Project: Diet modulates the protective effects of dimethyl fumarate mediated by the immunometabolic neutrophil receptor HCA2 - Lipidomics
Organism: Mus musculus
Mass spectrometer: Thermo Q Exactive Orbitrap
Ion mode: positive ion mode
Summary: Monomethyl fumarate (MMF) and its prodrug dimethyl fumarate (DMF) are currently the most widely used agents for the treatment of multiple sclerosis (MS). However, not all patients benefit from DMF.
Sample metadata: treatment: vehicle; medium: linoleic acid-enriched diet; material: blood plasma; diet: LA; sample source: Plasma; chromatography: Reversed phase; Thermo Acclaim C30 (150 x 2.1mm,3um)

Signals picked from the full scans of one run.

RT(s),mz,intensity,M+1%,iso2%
711,776.560,1.2e7,56,-
711,796.584,7.3e6,-,-
711,1240.402,6.6e6,129,-
711,1608.192,4.5e6,101,-
711,1589.175,3.5e6,-,-
711,1714.195,3.2e6,116,63
711,791.614,3.0e6,31,-
711,1227.395,2.8e6,111,-
711,797.657,2.6e6,53,-
711,1221.898,2.2e6,96,-
711,1274.395,2.0e6,127,-
711,1681.700,1.8e6,100,-
711,1639.700,1.7e6,127,-
711,1286.898,1.5e6,-,-
711,1738.194,1.4e6,106,83
711,1216.903,1.4e6,-,-
711,1727.197,1.1e6,-,-
711,1692.702,1.1e6,227,-
711,1667.693,1.0e6,136,-
711,847.098,9.2e5,-,-
711,1702.193,9.0e5,-,-
714,794.607,1.1e7,58,-
714,1532.200,4.1e6,106,44
714,1681.205,2.0e6,-,-
714,1688.181,1.6e6,106,69
714,1584.219,1.2e6,-,-
714,1275.901,1.1e6,-,-
714,1604.207,1.0e6,68,-
714,864.573,1.0e6,67,-
714,1677.180,9.5e5,-,-
714,1601.695,9.1e5,-,-
714,1308.390,8.9e5,99,-
714,1270.387,8.1e5,-,-
717,1558.216,6.2e6,100,55
717,742.573,6.0e6,40,-
717,1554.184,2.1e6,108,-
717,835.099,2.0e6,-,-
717,1194.894,1.4e6,73,-
717,1214.390,9.9e5,-,-
717,613.557,7.8e5,-,-
717,1262.392,7.6e5,-,-
717,1283.390,7.3e5,-,-
717,1270.884,5.9e5,-,-
720,1580.197,4.3e6,110,73
720,1207.398,1.6e6,133,-
720,771.640,1.5e6,-,-
720,916.602,1.1e6,-,-
720,1247.409,1.0e6,-,-
720,1209.403,8.0e5,-,-
720,1220.405,7.5e5,-,-
720,1309.891,6.3e5,-,-
720,1296.385,5.6e5,-,-
723,846.598,8.3e6,51,18
723,970.574,2.0e6,55,-
723,1468.890,1.3e6,87,-
723,892.558,1.2e6,74,53
723,754.575,1.2e6,34,-
723,1038.561,1.1e6,47,-
723,1490.873,6.8e5,68,-
726,876.569,2.8e6,51,-
726,919.575,1.8e6,48,-
726,1375.076,1.7e6,77,51
726,523.472,7.1e5,-,-
726,1106.551,6.0e5,-,-
726,861.685,5.5e5,-,-
726,1309.065,5.1e5,-,-
726,1371.871,4.7e5,-,-
726,960.543,3.9e5,-,-
726,765.605,3.3e5,-,-
729,794.571,5.0e6,46,-
729,563.465,3.0e6,30,-
729,653.551,1.2e6,-,-
729,807.573,7.5e5,-,-
729,1349.057,4.6e5,-,-
729,804.552,4.0e5,-,-
729,1748.172,3.9e5,-,-
729,634.541,3.3e5,-,-
732,631.567,1.1e7,42,11
732,770.570,4.9e6,50,-
732,702.545,3.4e6,42,11
732,908.623,3.2e6,53,21
732,913.578,2.5e6,81,35
732,629.551,2.1e6,43,-
732,1401.091,2.0e6,86,44
732,935.562,1.5e6,-,-
732,833.585,1.2e6,-,-
732,639.497,1.0e6,-,-
732,780.552,9.3e5,49,-
732,816.552,6.1e5,-,-
732,784.623,5.0e5,-,-
735,778.576,9.0e6,51,13
735,665.513,3.3e6,-,-
735,549.488,3.0e6,36,-
735,844.619,2.6e6,54,-
735,584.526,1.8e6,34,-
735,637.556,1.7e6,57,-
735,660.558,1.1e6,39,-
738,818.603,1.3e7,49,-
738,822.637,1.1e7,55,-
738,958.690,5.0e6,70,-
738,890.586,4.7e6,61,21
738,615.496,2.6e6,46,-
738,800.557,1.6e6,-,-
738,928.602,1.6e6,59,-
738,643.531,3.5e5,-,-
741,1234.404,3.0e6,114,-
741,865.649,1.6e6,36,-
741,1590.181,1.6e6,76,-
741,728.560,1.5e6,43,-
744,1608.230,8.6e6,101,51
744,1634.207,8.6e6,101,70
744,1564.167,5.4e6,101,54
744,1797.316,4.2e6,74,-
744,1672.221,4.1e6,112,55
744,984.707,3.7e6,66,-
744,812.720,3.6e6,-,-
744,1638.240,2.8e6,-,-
744,1427.104,2.8e6,86,48
744,1630.215,2.8e6,98,-
744,575.503,2.4e6,40,-
744,605.551,2.2e6,35,-
744,1575.548,2.2e6,144,-
744,850.629,2.1e6,-,-
744,610.541,2.0e6,-,-
744,611.542,2.0e6,-,-
744,1770.297,2.0e6,104,57
744,1620.193,1.7e6,95,-
744,1558.214,1.7e6,90,-
744,1660.225,1.5e6,66,-
744,1587.143,1.5e6,-,-
744,1819.298,1.3e6,-,-
744,1253.411,1.3e6,137,-
744,2318.495,1.2e6,-,-
744,1232.905,1.0e6,-,-
744,774.542,8.6e5,-,-
744,834.679,8.4e5,-,-
744,1660.715,8.0e5,123,-
744,1223.412,7.7e5,-,-
744,1670.196,6.8e5,-,-
749,1504.885,1.3e7,91,41
749,1240.403,7.9e6,143,-
749,766.611,7.5e6,45,15
749,1646.708,5.7e6,74,15
749,2294.512,4.5e6,164,-
749,1635.713,3.0e6,201,-
749,1464.892,2.6e6,78,44
749,871.665,2.2e6,41,-
749,824.107,2.0e6,-,-
749,1651.688,1.5e6,-,-
749,1642.204,1.4e6,-,-
749,1577.548,1.1e6,-,-
749,1680.699,9.3e5,115,-
749,2295.012,9.2e5,-,-
749,1981.845,8.8e5,165,-
749,870.668,8.7e5,-,-
749,1594.175,7.7e5,-,-
749,1181.234,7.6e5,82,-
749,888.650,5.7e5,-,-
749,1717.205,4.4e5,-,-
753,850.571,3.6e6,53,79
753,1187.961,3.1e6,-,-
753,383.315,2.9e6,-,-
753,1417.084,2.5e6,-,-
753,1714.193,2.1e6,100,-
753,835.097,2.0e6,-,-
753,1274.396,1.6e6,141,-
753,1634.711,1.0e6,-,-
753,1587.042,8.9e5,125,-
753,1226.916,8.3e5,-,-
753,1638.702,7.7e5,-,-
753,1170.246,6.5e5,-,-
753,1676.692,4.3e5,-,-
756,605.475,1.3e7,40,-
756,848.650,2.5e6,63,-
756,1228.402,2.2e6,107,-
756,742.608,7.1e5,-,-
756,917.608,6.4e5,-,-
759,1622.205,1.2e7,118,-
759,807.635,1.2e7,-,-
759,862.631,7.4e6,61,-
759,1596.184,4.6e6,103,-
759,804.629,1.9e6,-,-
759,1690.198,1.1e6,103,-
762,1473.915,1.3e7,80,42
762,1572.191,1.0e7,88,89
762,1478.871,7.9e6,81,-
762,878.586,6.7e6,-,-
762,1217.409,4.7e6,60,-
762,1586.706,2.3e6,-,-
762,1584.215,2.1e6,91,-
762,716.596,1.7e6,-,-
762,1279.823,1.1e6,-,-
766,2006.024,6.8e6,-,-
766,1611.718,4.1e6,-,-
766,1980.505,4.0e6,163,-
766,1980.002,3.5e6,190,-
766,2245.495,3.4e6,55,-
766,1547.255,2.9e6,-,-
766,1206.914,2.5e6,-,-
766,1560.229,2.3e6,94,-
766,788.821,1.9e6,-,-
770,2363.830,9.8e6,-,-
770,1193.411,8.4e6,153,-
770,2400.324,8.0e6,-,-
770,1970.024,7.2e6,185,-
770,2005.524,6.9e6,75,-
770,2364.338,6.7e6,346,-
770,850.632,5.4e6,62,-
770,2367.840,4.2e6,-,-
770,1576.441,4.2e6,121,-
770,1603.692,3.4e6,-,-
770,728.561,2.8e6,-,-
770,2384.812,2.7e6,-,-
770,788.026,2.3e6,-,-
770,1516.167,2.2e6,-,-
770,394.301,2.1e6,-,-
770,2395.821,1.7e6,-,-
770,2411.831,1.6e6,193,-
770,1601.719,1.6e6,-,-
770,1549.196,1.6e6,-,-
772,1587.213,9.3e6,180,-
772,2375.319,8.6e6,155,-
772,788.497,7.9e6,50,-
772,2780.620,6.5e6,90,41
772,1577.013,4.6e6,-,-
772,754.572,4.6e6,62,-
772,2759.141,4.3e6,-,-
772,1542.180,4.2e6,103,59
772,2780.122,3.9e6,212,-
772,2770.134,3.8e6,82,-
772,1577.057,3.5e6,-,-
772,2769.639,3.5e6,-,-
772,1991.006,2.6e6,-,-
772,1577.401,2.4e6,-,-
772,1615.245,2.3e6,-,-
772,394.051,2.3e6,-,-
772,265.199,2.2e6,-,-
772,1546.177,1.7e6,-,-
772,265.255,1.7e6,-,-
772,1991.502,1.6e6,-,-
772,265.311,1.6e6,-,-
776,1992.009,1.1e7,236,-
776,770.570,6.7e6,43,-
776,1558.175,5.2e6,88,46
776,799.607,4.3e6,108,-
776,2397.840,3.9e6,160,-
776,629.551,2.5e6,-,-
776,788.846,2.4e6,-,-
776,2124.286,2.2e6,-,-
776,2793.139,1.9e6,115,-
776,1862.081,1.4e6,-,-
776,2017.530,8.8e5,-,-
779,2004.536,7.5e6,-,-
779,2004.037,6.6e6,93,-
779,1600.720,4.1e6,-,-
779,1609.738,3.1e6,259,-
779,2025.999,3.0e6,158,-
779,2409.826,2.4e6,98,-
779,2420.306,2.4e6,177,-
782,833.650,1.1e7,47,13
782,1666.195,6.9e6,133,63
782,1621.264,5.5e6,95,48
782,811.100,3.5e6,-,-
782,1632.201,3.2e6,241,-
782,1238.398,3.2e6,178,-
782,1215.932,3.0e6,154,-
782,2039.531,2.3e6,-,-
782,1666.696,2.1e6,87,-
782,1641.196,1.9e6,-,-
782,1644.228,1.6e6,-,-
782,1645.715,1.5e6,-,-
782,1641.702,1.5e6,-,-
782,2040.011,1.3e6,-,-
782,751.527,1.1e6,-,-
782,742.609,8.7e5,-,-
782,626.536,8.2e5,-,-
782,872.568,7.5e5,-,-
785,864.648,7.4e6,52,17
785,826.572,4.0e6,46,17
785,1272.391,1.5e6,188,-
785,1646.210,1.3e6,-,-
785,847.663,1.0e6,-,-
785,1307.390,8.6e5,-,-
785,1680.206,8.5e5,-,-
785,1674.233,8.3e5,-,-
785,886.626,6.0e5,-,-
789,946.574,2.4e6,42,-
789,895.577,1.9e6,53,-
789,1251.404,1.5e6,110,-
789,848.654,1.2e6,67,-
789,868.556,1.2e6,-,-
789,1014.562,8.7e5,77,-
789,686.574,5.5e5,-,-
792,1624.222,1.2e7,93,59
792,764.640,4.4e6,46,-
792,1592.245,4.3e6,95,46
792,1217.912,4.2e6,73,-
792,804.632,3.9e6,48,-
792,782.653,2.5e6,50,-
792,1230.419,2.0e6,125,-
792,1692.208,1.7e6,96,-
792,602.587,1.7e6,44,-
792,1484.918,1.5e6,60,-
792,1648.215,1.4e6,110,-
792,1618.260,1.2e6,108,-
792,823.604,1.2e6,116,-
792,1637.225,1.1e6,-,-
792,929.732,8.8e5,-,-
792,1265.415,7.3e5,-,-
792,1504.885,7.2e5,-,-
792,813.118,6.9e5,-,-
792,1082.547,5.8e5,-,-
795,822.635,9.9e6,49,-
795,904.602,7.8e6,60,19
795,1650.234,3.7e6,98,53
795,730.576,2.7e6,42,-
795,1566.231,1.8e6,88,53
795,848.613,1.5e6,61,-
795,815.715,1.1e6,-,-
795,589.556,1.1e6,-,-
795,1243.929,9.0e5,-,-
795,928.604,7.4e5,62,-
795,837.115,7.0e5,-,-
795,875.624,7.0e5,39,-
795,1499.930,6.4e5,99,-
795,922.594,6.2e5,-,-
795,1718.222,5.9e5,-,-
795,1244.430,5.5e5,-,-
795,798.601,5.4e5,-,-
795,815.533,4.8e5,-,-
795,631.566,3.3e5,-,-
795,734.569,3.0e5,-,-
798,570.548,1.3e7,36,9
798,1398.150,9.3e6,90,46
798,807.636,7.8e6,46,13
798,1424.165,7.7e6,89,43
798,860.614,6.5e6,54,-
798,605.585,6.3e6,39,-
798,738.625,5.3e6,45,12
798,834.598,4.1e6,-,-
798,756.636,3.8e6,45,14
798,778.577,3.7e6,47,-
798,698.256,3.6e6,66,45
798,782.571,2.5e6,47,-
798,852.588,2.1e6,59,21
798,844.619,1.6e6,56,-
798,576.572,1.5e6,42,-
798,809.589,1.2e6,-,-
798,1423.150,8.8e5,-,-
798,346.333,8.1e5,-,-
798,806.569,7.5e5,49,-
798,777.540,5.8e5,-,-
798,968.713,5.7e5,77,-
798,919.620,4.6e5,-,-
798,829.680,4.5e5,-,-
798,874.683,3.4e5,-,-
801,798.638,1.2e7,54,12
801,746.571,9.3e6,42,12
801,1198.092,7.7e6,75,-
801,605.551,4.6e6,35,11
801,778.619,4.6e6,50,-
801,609.534,2.2e6,-,-
801,820.619,2.0e6,58,-
801,754.575,1.4e6,55,-
801,626.514,1.3e6,-,-
801,837.684,1.2e6,-,-
801,569.541,9.3e5,-,-
801,633.583,6.6e5,-,-
801,1534.177,6.6e5,104,-
801,1561.197,6.4e5,-,-
801,299.258,6.2e5,-,-
801,760.620,6.1e5,54,-
801,780.554,6.1e5,-,-
801,832.583,6.1e5,66,-
801,890.664,5.0e5,74,-
801,775.605,4.1e5,-,-
804,824.652,8.0e6,51,-
804,768.553,1.2e6,48,-
804,733.596,3.2e5,-,-
807,1470.907,1.5e6,71,35
807,942.696,9.6e5,70,-
807,1487.933,6.5e5,91,40
807,1492.888,6.2e5,97,-
807,759.611,3.9e5,-,-
807,603.496,3.7e5,-,-
807,1458.907,3.5e5,76,48
807,641.587,3.0e5,52,-
810,830.648,5.0e6,53,17
810,776.618,1.9e6,49,-
810,790.656,1.6e6,56,-
810,628.604,1.0e6,56,-
810,1496.923,6.7e5,76,34
810,667.528,6.4e5,-,-
810,1618.259,6.2e5,-,-
810,1337.869,4.8e5,93,-
810,1359.852,4.2e5,66,-
810,1518.907,3.2e5,87,-
810,1513.947,2.8e5,85,-
810,615.572,2.7e5,-,-
813,808.669,1.5e6,50,-
